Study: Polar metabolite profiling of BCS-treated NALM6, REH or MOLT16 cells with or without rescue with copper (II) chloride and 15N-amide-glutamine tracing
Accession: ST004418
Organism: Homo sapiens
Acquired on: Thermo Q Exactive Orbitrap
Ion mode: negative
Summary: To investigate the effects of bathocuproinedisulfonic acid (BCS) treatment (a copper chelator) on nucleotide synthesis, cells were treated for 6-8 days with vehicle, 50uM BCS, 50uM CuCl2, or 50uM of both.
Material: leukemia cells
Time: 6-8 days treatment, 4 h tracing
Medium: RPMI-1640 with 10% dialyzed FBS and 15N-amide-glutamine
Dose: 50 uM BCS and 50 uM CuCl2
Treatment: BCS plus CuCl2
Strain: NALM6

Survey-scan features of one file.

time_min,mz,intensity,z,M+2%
18.48,354.879,1.3e5,-,-
18.51,204.914,1.8e5,-,-
18.55,365.993,1.5e5,-,-
18.59,376.861,1.6e5,1,-
18.59,246.931,1.5e5,-,-
18.63,244.906,2.1e5,-,-
18.64,310.878,1.9e5,-,-
18.66,416.842,1.6e5,-,-
18.66,350.871,1.5e5,-,-
18.71,384.877,1.4e5,-,-
18.74,417.863,1.2e5,-,-
18.79,140.980,1.3e6,-,-
18.79,838.392,1.5e5,-,-
18.81,792.743,1.4e5,-,-
18.81,931.024,1.3e5,-,-
18.84,124.003,2.5e5,-,-
18.84,909.034,1.7e5,-,-
18.84,825.060,1.7e5,-,-
18.84,803.070,1.6e5,-,-
18.86,767.747,2.0e5,-,-
18.86,845.725,1.9e5,-,-
18.89,228.840,2.6e5,-,-
18.89,120.974,2.1e5,-,-
18.89,122.933,1.7e5,-,-
18.89,417.862,1.5e5,-,-
18.89,334.731,1.2e5,-,-
18.91,966.012,4.1e5,-,-
18.91,162.906,3.5e5,-,-
18.91,188.949,2.3e5,-,-
18.91,386.881,2.2e5,-,-
18.91,200.958,2.1e5,-,-
18.91,188.871,1.4e5,-,-
18.91,416.948,1.2e5,-,-
18.93,334.924,1.4e5,-,-
18.94,294.768,1.4e5,-,-
18.94,76.200,1.3e5,-,-
18.94,984.174,1.3e5,-,-
18.94,228.895,1.2e5,-,-
18.96,144.977,2.3e6,-,-
18.96,163.018,5.1e5,-,-
18.96,229.025,3.8e5,-,-
18.96,122.964,3.2e5,-,-
18.96,79.865,2.7e5,-,-
18.96,401.085,2.2e5,-,-
18.96,335.062,2.1e5,-,-
18.96,182.924,2.0e5,-,-
18.96,439.863,1.3e5,-,-
18.98,588.836,2.4e5,-,-
18.98,895.369,7.5e5,-,-
18.98,246.898,5.0e5,-,-
18.98,163.995,4.9e5,-,-
18.98,951.188,4.5e5,-,-
18.98,789.739,2.7e5,-,-
18.98,268.910,2.2e5,-,-
18.98,270.962,1.8e5,-,-
18.98,673.796,1.8e5,-,-
18.98,102.991,1.7e5,-,-
18.98,375.870,1.6e5,-,-
18.98,394.853,1.5e5,-,-
18.98,93.035,1.4e5,-,-
18.98,73.978,1.3e5,-,-
19.01,825.730,1.5e6,-,-
19.01,190.945,9.1e5,-,-
19.01,864.718,8.6e5,-,-
19.01,168.963,3.1e5,-,-
19.01,402.372,2.8e5,-,-
19.01,590.816,2.4e5,-,-
19.01,336.891,1.9e5,-,-
19.01,333.899,1.8e5,-,-
19.01,354.893,1.7e5,-,-
19.01,230.948,1.6e5,-,-
19.01,646.788,1.5e5,-,-
19.01,254.929,1.5e5,-,-
19.01,367.907,1.4e5,-,-
19.01,310.955,1.3e5,-,-
19.03,838.056,1.0e6,-,-
19.03,123.972,6.9e5,-,-
19.03,134.975,6.4e5,-,-
19.03,237.933,6.2e5,-,-
19.03,122.974,3.9e5,-,-
19.03,162.971,3.7e5,-,-
19.03,99.007,2.6e5,-,-
19.03,244.964,2.4e5,-,-
19.03,288.888,1.9e5,-,-
19.03,82.087,1.8e5,-,-
19.03,574.820,1.8e5,-,-
19.03,400.826,1.3e5,-,-
19.03,337.904,1.3e5,-,-
19.05,270.943,2.0e6,-,-
19.05,310.935,1.7e6,1,-
19.05,376.907,1.5e6,1,-
19.05,547.829,7.9e5,1,-
19.05,392.855,2.9e5,-,-
19.05,620.813,2.5e5,-,-
19.06,860.047,1.1e6,-,-
19.06,613.299,1.0e6,1,-
19.06,442.865,9.6e5,-,-
19.06,560.316,9.0e5,-,-
19.06,296.919,7.5e5,-,-
19.06,362.892,6.6e5,-,-
19.06,944.021,6.3e5,-,-
19.06,124.003,5.6e5,-,-
19.06,180.927,5.4e5,-,-
19.06,400.890,5.3e5,-,-
19.06,898.206,5.1e5,-,-
19.06,931.192,5.1e5,-,-
19.06,185.977,5.0e5,-,-
19.06,294.918,4.7e5,-,-
19.06,315.402,4.5e5,-,-
19.06,100.002,3.5e5,-,-
19.06,188.949,3.4e5,-,-
19.06,82.973,3.2e5,-,-
19.06,188.957,2.9e5,-,-
19.06,683.775,2.8e5,3,-
19.06,400.904,2.6e5,-,-
19.06,458.828,2.6e5,-,-
19.06,449.861,2.5e5,-,-
19.06,817.399,2.3e5,-,-
19.06,697.105,2.3e5,-,-
19.06,271.938,1.6e5,-,-
19.06,667.284,1.3e5,-,-
19.06,562.800,1.2e5,-,-
19.08,368.885,1.6e6,-,-
19.08,352.863,4.5e5,-,-
19.08,403.877,1.2e5,-,-
19.08,844.722,2.1e6,1,-
19.08,877.708,1.8e6,1,-
19.08,203.987,1.8e6,-,-
19.08,983.672,9.8e5,-,-
19.08,633.295,9.7e5,2,-
19.08,686.277,8.8e5,2,-
19.08,482.872,8.7e5,-,-
19.08,683.440,6.7e5,-,-
19.08,825.227,6.4e5,-,-
19.08,792.242,6.2e5,2,-
19.08,696.771,5.3e5,-,-
19.08,375.923,4.8e5,-,-
19.08,165.975,4.4e5,-,-
19.08,454.352,4.3e5,2,-
19.08,468.856,4.0e5,-,-
19.08,522.864,3.9e5,-,-
19.08,860.381,3.9e5,-,-
19.08,481.888,2.7e5,-,-
19.08,116.964,2.7e5,-,-
19.08,767.747,2.6e5,-,-
19.08,122.933,2.6e5,-,-
19.08,364.880,2.3e5,-,-
19.08,182.990,2.2e5,-,-
19.08,76.200,2.1e5,-,-
19.08,73.728,1.7e5,-,-
19.08,227.924,1.5e5,-,-
19.08,271.946,1.2e5,-,-
19.10,309.951,1.7e6,-,-
19.10,480.854,1.4e6,-,-
19.10,692.783,3.1e5,-,-
19.10,400.655,2.6e5,-,-
19.10,652.790,2.4e6,1,33
19.10,908.707,2.1e6,-,-
19.10,897.704,2.1e6,1,-
19.10,82.975,1.6e6,-,-
19.10,484.851,1.3e6,-,-
19.10,950.686,1.3e6,-,-
19.10,754.083,1.0e6,-,-
19.10,666.281,9.5e5,2,-
19.10,256.927,9.3e5,-,-
19.10,164.979,6.6e5,-,-
19.10,91.640,6.4e5,-,-
19.10,156.956,6.0e5,-,-
19.10,343.897,5.6e5,-,-
19.10,402.884,4.3e5,-,-
19.10,378.886,3.7e5,-,-
19.10,79.865,3.7e5,-,-
19.10,103.414,3.2e5,-,-
19.10,335.398,3.1e5,-,-
19.10,372.894,2.9e5,-,-
19.10,420.865,2.8e5,-,-
19.10,70.313,2.6e5,-,-
19.10,248.896,2.5e5,-,-
19.10,387.879,2.1e5,-,-
19.10,100.219,2.0e5,-,-
19.10,412.887,2.0e5,-,-
19.10,349.390,1.8e5,-,-
19.10,182.006,1.7e5,-,-
19.10,507.335,1.6e5,-,-
19.10,359.892,1.4e5,-,-
19.12,295.405,1.2e6,-,-
19.12,228.921,1.0e6,-,-
19.12,334.876,6.7e5,-,-
19.12,661.450,1.6e5,-,-
19.13,416.900,1.2e6,-,-
19.13,873.378,1.1e6,-,-
19.13,719.263,1.0e6,2,-
19.13,228.944,9.7e5,-,-
19.13,171.962,9.0e5,-,-
19.13,739.259,8.4e5,-,-
19.13,878.210,5.0e5,2,-
19.13,229.024,4.5e5,-,-
19.13,648.119,4.0e5,-,-
19.13,813.735,3.5e5,-,-
19.13,896.037,3.2e5,-,-
